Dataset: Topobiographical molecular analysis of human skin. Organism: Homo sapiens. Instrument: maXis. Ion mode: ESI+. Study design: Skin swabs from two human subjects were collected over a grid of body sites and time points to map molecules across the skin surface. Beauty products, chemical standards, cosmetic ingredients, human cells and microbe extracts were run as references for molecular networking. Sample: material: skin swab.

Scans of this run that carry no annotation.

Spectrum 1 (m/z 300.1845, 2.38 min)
m_z = { 292.094,287.033,285.278,284.161,283.127,267.115,265.145,258.147,257.245,243.060,231.053,197.011,178.093,177.089,167.104,123.042,109.101,105.032 };
int = { 75,78,123,107,91,97,97,81,292,114,84,78,159,999,81,104,71,250 };

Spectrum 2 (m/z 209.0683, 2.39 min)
m_z = { 207.135,207.100,194.119,190.091,189.124,177.058,166.131,161.996,161.138,160.021,149.093,149.058,124.085,123.081,119.084,114.100,105.035,95.084 };
int = { 999,378,300,277,411,311,277,300,300,400,488,910,277,722,544,333,544,555 };

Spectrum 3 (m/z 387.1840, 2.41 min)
m_z = { 385.236,371.225,315.120,235.029,229.071,209.146,208.139,207.136,189.125,177.109,163.108,161.130,149.095,147.116,133.085,123.078,119.082,92.994 };
int = { 88,217,75,83,75,163,233,999,233,139,91,158,450,102,99,112,131,72 };

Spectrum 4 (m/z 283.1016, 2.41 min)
m_z = { 281.136,267.071,260.042,259.029,258.077,247.169,243.218,240.097,238.034,235.138,223.087,213.079,196.111,149.058,141.014,137.064,125.057,108.055 };
int = { 999,115,141,115,125,136,141,125,125,115,125,130,115,115,130,120,125,151 };

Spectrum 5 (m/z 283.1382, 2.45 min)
m_z = { 281.133,265.253,265.143,263.158,257.180,247.247,243.235,227.053,223.138,210.989,204.999,183.028,179.189,167.138,135.081,133.026,131.107,94.073 };
int = { 538,213,999,205,265,435,376,248,205,213,213,213,196,521,213,213,222,196 };

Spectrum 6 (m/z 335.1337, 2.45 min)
m_z = { 317.133,314.203,313.073,309.960,289.061,284.187,276.051,261.101,258.125,245.104,217.126,207.011,153.071,151.035,150.063,149.056,106.036,105.031 };
int = { 154,182,168,203,182,154,147,140,147,161,189,168,140,140,901,999,244,510 };

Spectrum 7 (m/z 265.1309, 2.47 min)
m_z = { 247.128,229.117,219.137,217.120,211.107,202.108,201.128,194.088,193.084,189.092,177.005,175.073,169.097,159.114,129.068,119.085,111.043,105.070 };
int = { 285,471,300,316,321,233,285,285,999,285,238,300,233,269,311,295,311,373 };

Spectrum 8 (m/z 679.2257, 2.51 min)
m_z = { 527.147,408.977,401.214,383.307,367.142,366.135,365.134,353.182,351.140,339.106,338.163,338.106,337.102,286.992,238.044,133.021,131.047,124.120 };
int = { 26,24,23,25,32,337,999,26,54,27,32,158,559,23,26,24,24,24 };

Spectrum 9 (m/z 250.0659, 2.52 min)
m_z = { 248.142,219.067,219.017,206.091,193.057,185.041,184.054,156.984,153.125,152.059,142.993,141.000,135.109,110.972,107.084,107.046,98.973,97.028 };
int = { 481,407,759,463,999,518,518,407,407,426,389,463,426,610,463,703,444,907 };

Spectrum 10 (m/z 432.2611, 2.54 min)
m_z = { 416.253,415.250,371.222,345.215,335.150,321.073,309.187,294.105,283.165,269.181,265.159,177.108,163.134,163.076,137.053,133.084,121.095,98.973 };
int = { 310,999,181,58,63,68,56,58,92,58,133,288,58,60,56,307,58,65 };

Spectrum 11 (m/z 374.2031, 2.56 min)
m_z = { 322.172,321.169,277.148,234.115,233.117,198.073,191.070,190.096,189.092,150.061,149.090,149.054,147.045,145.066,137.057,121.030,104.022,103.019 };
int = { 202,999,84,66,396,74,180,91,253,62,62,74,344,689,62,66,62,172 };

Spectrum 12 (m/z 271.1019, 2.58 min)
m_z = { 253.088,233.112,201.115,187.077,186.164,184.006,183.075,169.078,169.060,168.061,167.071,151.077,148.043,134.034,130.080,127.110,123.079,123.039 };
int = { 999,547,690,547,666,547,571,595,547,547,904,523,666,523,523,523,642,571 };

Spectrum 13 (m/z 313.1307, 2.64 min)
m_z = { 311.143,279.135,277.126,271.262,239.091,235.089,226.049,225.097,216.098,202.072,193.072,183.127,177.090,151.036,150.066,149.057,139.113,105.032 };
int = { 72,101,143,67,74,67,101,69,76,101,62,72,227,195,62,999,67,244 };

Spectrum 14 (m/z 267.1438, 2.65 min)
m_z = { 265.139,265.102,251.124,250.149,250.114,249.145,249.109,219.098,217.083,208.103,207.096,205.085,190.057,175.111,173.054,145.062,128.062,115.053 };
int = { 778,155,110,141,193,169,999,193,152,141,596,238,131,145,186,114,110,124 };

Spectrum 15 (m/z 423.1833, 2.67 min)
m_z = { 389.152,359.199,355.175,352.217,345.086,333.118,329.113,320.151,295.071,280.162,267.162,249.110,238.098,237.106,233.158,183.079,181.075,103.017 };
int = { 400,338,338,353,353,338,338,338,400,384,353,999,353,369,338,353,338,400 };

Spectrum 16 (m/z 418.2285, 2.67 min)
m_z = { 399.134,367.194,366.196,365.195,323.143,277.139,249.107,235.097,233.116,191.071,189.090,181.047,147.045,145.067,134.039,117.036,103.019,101.040 };
int = { 124,166,376,999,177,195,152,181,305,251,287,128,744,478,113,142,223,128 };

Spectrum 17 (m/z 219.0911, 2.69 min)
m_z = { 217.103,202.114,201.110,201.088,191.102,189.090,174.065,159.077,157.062,131.084,131.046,129.069,128.061,115.052,111.044,106.035,105.030,101.061 };
int = { 280,184,219,754,158,999,167,224,162,232,350,285,171,267,202,171,237,259 };

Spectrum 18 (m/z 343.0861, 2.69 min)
m_z = { 341.191,325.093,293.104,282.062,279.152,233.082,231.056,227.044,208.039,200.064,181.047,165.087,164.076,163.074,139.036,108.018,106.040,105.032 };
int = { 94,64,37,44,39,39,47,39,41,37,165,72,179,999,37,37,70,438 };

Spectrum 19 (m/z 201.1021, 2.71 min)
m_z = { 199.128,193.099,183.098,175.053,172.130,167.006,160.998,147.120,133.051,130.073,130.055,129.053,111.043,109.102,102.062,101.058,100.050,96.083 };
int = { 436,156,189,94,134,91,91,98,94,94,102,999,665,91,87,567,87,94 };

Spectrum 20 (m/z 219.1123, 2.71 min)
m_z = { 203.115,202.111,201.110,197.010,192.109,189.090,174.066,173.057,157.064,145.063,129.053,128.060,116.057,115.054,111.043,105.034,103.051,101.058 };
int = { 194,177,999,124,177,187,147,177,150,124,695,124,117,154,725,127,144,324 };

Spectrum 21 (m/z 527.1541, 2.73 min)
m_z = { 525.288,483.156,478.274,381.099,317.981,316.123,285.082,274.099,263.035,242.162,241.065,220.048,185.086,183.074,182.047,181.047,128.960,127.034 };
int = { 999,101,97,93,97,89,89,101,97,93,105,89,105,89,101,236,105,89 };

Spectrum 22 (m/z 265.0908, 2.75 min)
m_z = { 249.180,237.038,234.980,229.150,220.098,219.167,210.152,209.015,208.986,203.107,192.059,165.049,152.115,142.081,139.076,137.046,123.086,93.057 };
int = { 785,892,785,785,857,785,892,857,785,857,999,892,785,821,892,821,785,749 };

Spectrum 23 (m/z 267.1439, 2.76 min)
m_z = { 265.138,265.102,258.083,253.112,251.101,249.152,205.116,192.958,178.997,173.913,167.143,153.088,149.095,149.056,145.102,143.107,141.089,91.053 };
int = { 904,999,176,169,169,169,198,184,294,191,184,279,184,162,184,169,169,169 };

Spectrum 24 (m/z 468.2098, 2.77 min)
m_z = { 466.302,451.169,415.160,349.135,326.134,307.120,298.115,251.158,251.079,251.035,211.098,164.044,153.127,151.035,150.058,146.037,137.083,111.079 };
int = { 560,755,585,926,682,536,634,609,536,536,560,585,512,999,560,658,560,512 };

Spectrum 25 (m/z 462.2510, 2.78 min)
m_z = { 460.134,410.227,409.221,379.146,367.171,321.105,308.107,303.131,279.130,277.147,265.145,251.125,235.093,191.070,189.091,147.044,122.080,103.018 };
int = { 145,307,999,120,137,132,243,162,188,333,120,171,205,324,124,794,175,235 };

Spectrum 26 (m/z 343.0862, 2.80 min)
m_z = { 341.194,326.098,325.090,200.056,199.058,182.050,181.048,164.074,163.073,155.067,145.047,140.044,125.059,125.020,110.032,108.020,105.031,97.027 };
int = { 28,35,159,33,104,133,999,80,497,95,43,40,27,57,31,30,248,31 };

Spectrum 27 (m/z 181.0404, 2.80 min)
m_z = { 179.141,179.102,171.063,161.094,159.049,154.053,153.052,151.048,147.051,141.094,138.033,137.020,123.083,123.004,108.017,103.051,98.063,95.012 };
int = { 198,336,861,198,207,198,999,198,207,224,370,577,250,414,215,215,198,276 };

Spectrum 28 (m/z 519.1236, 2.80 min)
m_z = { 517.212,516.131,510.006,480.474,442.481,432.121,410.688,384.135,337.096,296.096,273.041,264.090,255.989,187.074,181.045,179.005,152.042,141.111 };
int = { 520,640,480,480,480,500,580,520,999,580,480,480,480,540,779,540,520,620 };

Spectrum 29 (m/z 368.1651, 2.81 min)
m_z = { 366.137,365.130,359.060,301.278,264.074,237.140,236.136,223.096,222.066,219.084,218.127,207.093,181.047,175.068,162.049,148.050,147.118,125.059 };
int = { 787,754,67,73,70,209,999,67,61,67,209,64,61,61,67,179,61,61 };

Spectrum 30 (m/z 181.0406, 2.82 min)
m_z = { 168.077,154.054,153.054,150.062,149.061,145.927,141.956,139.087,138.029,137.962,137.094,125.057,123.007,117.086,110.037,108.020,96.015,95.010 };
int = { 275,486,999,266,266,220,247,247,247,192,192,403,449,257,587,495,220,183 };

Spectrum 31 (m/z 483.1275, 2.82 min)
m_z = { 344.106,343.101,326.102,325.089,313.088,252.107,231.061,199.059,183.047,182.050,181.048,171.066,164.980,154.059,153.052,151.039,145.047,140.043 };
int = { 69,157,55,168,58,40,118,112,55,82,999,64,42,40,129,57,69,79 };

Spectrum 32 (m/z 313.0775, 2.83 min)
m_z = { 295.132,295.076,279.154,228.119,224.074,211.092,191.090,190.052,177.091,169.048,155.062,153.090,152.039,151.037,150.061,149.057,147.012,105.033 };
int = { 65,129,80,49,63,53,68,55,66,68,72,78,47,346,104,999,47,233 };

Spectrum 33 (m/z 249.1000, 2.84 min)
m_z = { 247.091,233.080,231.097,205.081,204.075,200.081,189.090,187.075,183.039,175.072,170.071,159.079,158.068,145.101,145.060,129.072,128.060,109.062 };
int = { 532,967,776,308,457,468,808,999,298,298,500,638,329,287,436,383,638,266 };

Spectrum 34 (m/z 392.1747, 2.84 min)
m_z = { 344.879,262.155,261.827,261.152,260.148,251.041,242.137,195.117,189.065,188.056,186.073,177.084,173.067,172.058,166.088,161.062,160.060,149.021 };
int = { 37,36,40,169,999,94,73,62,56,120,61,42,88,135,39,105,113,57 };

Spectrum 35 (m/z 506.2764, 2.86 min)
m_z = { 455.246,454.251,453.249,411.202,323.159,280.126,279.124,236.104,235.098,233.116,213.185,191.071,189.092,147.045,145.065,115.038,103.019,101.040 };
int = { 69,343,999,117,50,68,76,70,158,52,87,487,59,491,146,54,114,70 };

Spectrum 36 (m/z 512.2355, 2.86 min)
m_z = { 500.972,498.510,497.181,465.113,365.131,343.097,325.086,313.143,287.144,267.153,265.132,199.059,182.057,181.046,153.055,142.022,140.043,123.044 };
int = { 126,126,137,126,170,445,335,132,132,176,137,264,154,999,126,132,137,132 };

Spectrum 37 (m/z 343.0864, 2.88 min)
m_z = { 341.275,341.194,325.090,265.154,258.093,253.102,227.066,199.058,181.048,164.077,163.074,137.059,127.036,127.003,124.040,106.037,105.032,95.045 };
int = { 40,57,86,40,34,37,37,130,349,159,999,73,66,33,34,39,519,33 };

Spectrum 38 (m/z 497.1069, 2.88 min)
m_z = { 495.179,343.101,338.107,337.102,335.072,325.087,321.091,267.156,200.062,199.057,185.110,182.051,181.047,171.062,155.066,153.054,138.027,95.049 };
int = { 62,149,89,356,50,135,45,48,50,105,63,180,999,63,51,75,76,67 };

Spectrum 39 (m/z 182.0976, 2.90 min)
m_z = { 180.155,175.062,164.133,163.131,163.025,157.053,154.072,147.029,145.015,131.035,129.020,126.039,113.025,111.009,107.069,101.093 };
int = { 16,18,111,999,13,16,41,28,21,23,31,15,27,13,95,15 };

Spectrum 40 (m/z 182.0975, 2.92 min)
m_z = { 167.053,165.136,164.134,163.131,163.026,154.073,131.034,129.019,113.024,111.010,107.068,101.093,89.060 };
int = { 10,27,97,999,12,52,19,25,17,23,165,16,13 };

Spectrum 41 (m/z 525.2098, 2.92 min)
m_z = { 366.136,365.132,345.168,343.100,328.159,327.158,295.132,203.103,189.089,187.068,181.047,163.073,151.073,138.062,137.058,135.077,133.062,122.033 };
int = { 198,631,134,93,131,891,239,129,120,82,106,138,131,67,999,136,146,106 };

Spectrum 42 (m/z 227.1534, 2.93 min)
m_z = { 210.155,209.151,191.140,173.132,167.141,153.092,151.109,149.130,139.109,135.078,133.099,127.110,127.075,125.094,123.077,109.100,107.083,99.078 };
int = { 171,999,313,193,201,185,440,210,175,112,108,582,100,153,438,885,130,120 };

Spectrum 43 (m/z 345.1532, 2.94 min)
m_z = { 295.127,266.139,220.071,192.034,191.031,189.091,186.117,185.113,181.048,164.077,163.073,147.043,145.099,137.056,135.081,122.033,121.032,105.031 };
int = { 20,16,16,17,27,17,60,999,63,21,351,19,15,52,14,14,14,177 };

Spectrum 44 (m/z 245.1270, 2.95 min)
m_z = { 228.129,227.124,219.088,209.115,201.076,190.116,189.110,173.107,172.102,171.100,153.089,143.106,136.079,126.097,125.094,109.099,107.083,97.099 };
int = { 56,540,70,49,44,76,797,43,67,824,84,112,31,62,999,50,110,137 };

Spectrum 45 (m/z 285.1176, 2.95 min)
m_z = { 283.141,261.103,219.084,185.081,169.078,164.146,151.146,150.099,145.020,143.104,135.117,132.115,129.086,111.012,110.067,107.082,101.057,97.064 };
int = { 620,460,460,480,420,539,420,580,440,420,440,420,420,999,500,480,420,560 };

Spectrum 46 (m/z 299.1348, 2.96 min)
m_z = { 297.120,283.143,258.250,257.243,239.232,177.089,169.071,153.093,147.064,135.077,129.127,129.051,117.052,111.043,107.083,106.035,105.032,91.053 };
int = { 131,172,135,221,165,999,109,109,135,591,105,258,168,202,228,202,168,142 };

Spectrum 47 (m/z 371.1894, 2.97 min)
m_z = { 369.224,210.154,209.150,192.145,191.141,186.115,173.129,149.128,138.097,137.094,135.080,134.103,133.100,122.071,121.098,109.100,107.084,105.067 };
int = { 109,89,347,186,814,46,90,95,79,500,102,246,999,112,76,55,84,77 };

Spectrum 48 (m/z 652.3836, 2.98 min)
m_z = { 636.392,635.384,595.374,537.158,456.135,393.190,353.091,339.114,338.106,337.160,337.103,309.163,297.168,234.094,221.084,219.034,199.118,137.097 };
int = { 82,99,76,64,66,76,64,110,242,92,999,89,82,61,61,61,61,61 };

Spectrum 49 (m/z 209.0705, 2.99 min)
m_z = { 194.053,192.072,191.069,181.083,178.057,177.053,149.058,147.044,145.026,139.037,138.029,135.117,131.046,121.062,117.031,106.037,105.031,103.055 };
int = { 133,122,595,221,216,999,420,120,343,94,90,90,144,116,109,96,122,166 };

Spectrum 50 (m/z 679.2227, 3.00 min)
m_z = { 635.392,544.700,535.294,439.130,401.115,382.229,367.135,366.140,365.134,338.106,337.162,337.102,336.148,330.139,326.094,260.170,163.073,151.080 };
int = { 36,38,36,42,36,42,110,277,999,135,36,537,56,38,41,36,45,35 };

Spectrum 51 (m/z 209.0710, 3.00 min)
m_z = { 191.068,181.083,181.050,179.065,178.057,177.053,176.045,159.058,153.053,149.057,147.043,146.031,145.026,131.048,121.063,119.048,105.032,103.051 };
int = { 398,137,81,60,70,999,74,188,146,359,98,74,197,141,113,58,84,75 };

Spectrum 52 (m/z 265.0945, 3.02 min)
m_z = { 249.150,235.095,235.064,217.084,209.114,205.084,203.070,191.103,191.065,190.060,187.073,174.061,173.058,145.062,130.040,128.059,117.069,115.053 };
int = { 124,72,76,396,248,999,150,94,78,351,81,112,589,171,66,73,114,88 };

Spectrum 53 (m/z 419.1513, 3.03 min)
m_z = { 401.157,383.145,351.117,331.113,330.106,265.103,247.094,235.095,218.085,217.083,206.087,205.084,190.060,173.058,167.070,156.056,145.063,115.052 };
int = { 240,306,277,355,287,235,304,318,211,465,394,999,424,367,218,269,264,282 };

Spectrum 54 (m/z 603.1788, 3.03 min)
m_z = { 600.181,569.210,416.159,415.159,392.221,366.130,365.131,337.101,330.193,296.103,291.123,265.091,263.144,263.075,245.059,227.058,209.041,205.082 };
int = { 222,381,238,999,214,277,642,214,222,206,341,222,365,436,309,476,309,523 };

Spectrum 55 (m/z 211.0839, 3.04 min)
m_z = { 209.077,191.072,189.051,176.049,168.064,167.104,167.067,160.005,151.073,149.060,145.059,137.097,137.060,134.034,130.997,121.058,107.048,105.032 };
int = { 276,352,219,238,200,209,799,247,209,999,219,209,209,228,228,209,200,447 };

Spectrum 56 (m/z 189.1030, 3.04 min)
m_z = { 187.065,173.109,172.102,171.100,169.086,153.088,143.105,143.057,135.078,126.098,125.095,111.079,107.084,106.060,101.105,98.105,97.100,95.086 };
int = { 33,36,59,548,33,110,72,38,84,116,999,47,235,38,36,39,226,32 };

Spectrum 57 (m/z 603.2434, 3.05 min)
m_z = { 434.169,433.171,419.152,417.166,416.165,415.162,365.136,268.082,264.087,263.077,246.070,245.068,233.077,228.060,227.057,209.046,191.037,153.020 };
int = { 25,33,18,34,191,999,26,19,19,228,37,467,17,45,318,215,25,29 };

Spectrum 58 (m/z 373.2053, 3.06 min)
m_z = { 212.171,211.167,194.159,193.157,185.113,179.069,175.146,137.093,136.117,135.115,134.100,133.100,121.099,120.088,119.084,109.100,109.064,107.083 };
int = { 129,999,93,418,87,42,164,67,59,276,33,49,43,33,129,168,57,65 };

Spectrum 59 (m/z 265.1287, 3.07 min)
m_z = { 263.121,250.147,249.147,231.142,229.117,223.094,221.143,209.115,206.076,205.084,191.103,190.058,173.058,149.097,139.109,125.061,121.099,99.046 };
int = { 288,363,242,219,227,273,189,999,242,363,212,386,515,242,492,235,182,204 };

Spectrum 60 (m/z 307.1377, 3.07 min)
m_z = { 305.138,289.142,289.094,286.090,267.026,252.161,251.057,217.105,217.064,216.058,201.108,179.095,173.135,171.119,163.073,160.993,137.094,99.046 };
int = { 999,469,333,303,363,333,318,394,378,454,378,363,318,333,348,318,530,394 };

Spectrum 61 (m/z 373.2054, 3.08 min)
m_z = { 212.171,211.167,194.158,193.156,175.149,151.146,151.112,149.058,137.096,135.115,133.100,123.081,121.098,119.083,110.102,109.101,107.084,105.069 };
int = { 175,999,39,415,135,78,36,55,40,222,72,80,38,57,41,125,40,37 };

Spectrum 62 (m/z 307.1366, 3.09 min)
m_z = { 305.201,305.143,305.093,265.133,251.120,250.141,229.135,219.090,209.156,206.159,205.198,201.110,187.060,176.080,160.993,147.118,144.064,129.036 };
int = { 388,999,388,370,444,370,518,444,462,444,370,407,388,500,407,388,370,407 };

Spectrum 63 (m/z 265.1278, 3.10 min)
m_z = { 263.122,249.148,249.109,247.084,231.137,213.128,210.123,209.116,207.132,205.082,203.072,191.105,189.124,169.117,167.104,155.109,149.091,107.048 };
int = { 340,561,276,170,204,145,170,999,166,276,128,191,170,149,251,136,170,281 };

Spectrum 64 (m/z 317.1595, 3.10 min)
m_z = { 282.150,281.144,191.065,187.110,177.089,171.127,150.059,149.058,147.079,146.069,133.062,123.041,108.051,107.047,106.034,105.068,105.032,103.051 };
int = { 111,173,85,93,280,75,148,999,85,80,292,67,104,867,158,80,336,88 };

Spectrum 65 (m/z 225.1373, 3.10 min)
m_z = { 212.983,209.154,208.139,207.136,207.008,200.081,191.001,189.125,161.094,150.100,149.094,137.094,121.063,119.084,109.102,109.062,107.082,99.040 };
int = { 77,68,86,999,68,74,116,110,71,101,92,219,77,151,71,77,68,71 };

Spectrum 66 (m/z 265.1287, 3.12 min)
m_z = { 263.120,253.014,249.144,232.139,230.141,228.996,210.114,209.115,209.075,207.134,189.127,173.092,163.035,159.084,139.118,124.085,107.051,91.047 };
int = { 999,353,676,382,529,367,367,837,382,411,544,500,338,397,441,397,353,382 };

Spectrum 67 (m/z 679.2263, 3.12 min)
m_z = { 557.343,538.325,467.040,463.284,368.145,367.144,366.137,365.134,351.176,339.175,338.102,337.102,322.196,233.103,147.087,137.058,105.032,95.086 };
int = { 38,39,41,47,50,54,267,999,44,37,153,617,37,42,35,60,39,38 };

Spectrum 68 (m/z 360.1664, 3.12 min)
m_z = { 358.245,358.100,321.113,298.060,249.042,225.102,206.056,185.118,183.095,177.089,167.068,165.079,164.139,164.075,163.073,132.101,116.049,105.031 };
int = { 98,46,73,52,41,43,45,41,43,69,39,68,48,287,999,37,39,349 };

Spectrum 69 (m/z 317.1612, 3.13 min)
m_z = { 277.129,261.030,239.100,221.108,183.014,177.088,163.114,151.063,150.061,149.058,146.076,140.958,127.039,121.102,121.062,107.049,106.036,105.032 };
int = { 55,91,59,61,55,253,57,61,157,999,55,52,57,68,52,71,159,228 };

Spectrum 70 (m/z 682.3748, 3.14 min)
m_z = { 630.359,629.356,603.743,506.662,436.156,413.905,367.137,366.136,365.133,339.107,338.102,337.101,235.094,191.072,182.045,167.109,147.045,103.018 };
int = { 75,106,49,46,46,49,123,279,999,51,145,708,58,51,48,49,99,63 };

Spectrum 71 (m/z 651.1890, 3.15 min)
m_z = { 649.230,605.023,456.653,433.084,409.218,338.106,337.103,336.798,335.184,324.714,309.173,309.114,308.156,307.149,292.155,261.103,229.099,95.047 };
int = { 57,57,46,46,59,215,999,51,55,48,51,46,57,137,48,51,46,51 };

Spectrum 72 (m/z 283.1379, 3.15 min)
m_z = { 281.215,281.128,271.118,253.081,249.158,247.125,225.089,205.121,197.128,181.118,173.128,165.064,153.127,153.067,152.039,139.052,115.055,113.100 };
int = { 416,999,416,633,416,449,449,449,416,433,416,566,699,549,383,599,433,416 };

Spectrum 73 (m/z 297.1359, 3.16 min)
m_z = { 280.157,279.136,257.246,252.063,213.023,197.134,191.107,181.064,178.092,177.087,133.063,125.094,121.065,111.041,107.048,105.070,105.032,95.083 };
int = { 87,124,265,87,84,84,124,90,151,546,999,127,97,80,748,208,117,87 };

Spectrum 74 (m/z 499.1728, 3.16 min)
m_z = { 497.181,496.685,496.184,465.199,414.670,407.134,388.160,338.107,337.103,314.105,297.141,216.020,181.049,180.014,140.046,123.013,116.987,105.033 };
int = { 431,834,917,284,247,321,257,394,999,229,321,220,467,266,220,220,284,275 };
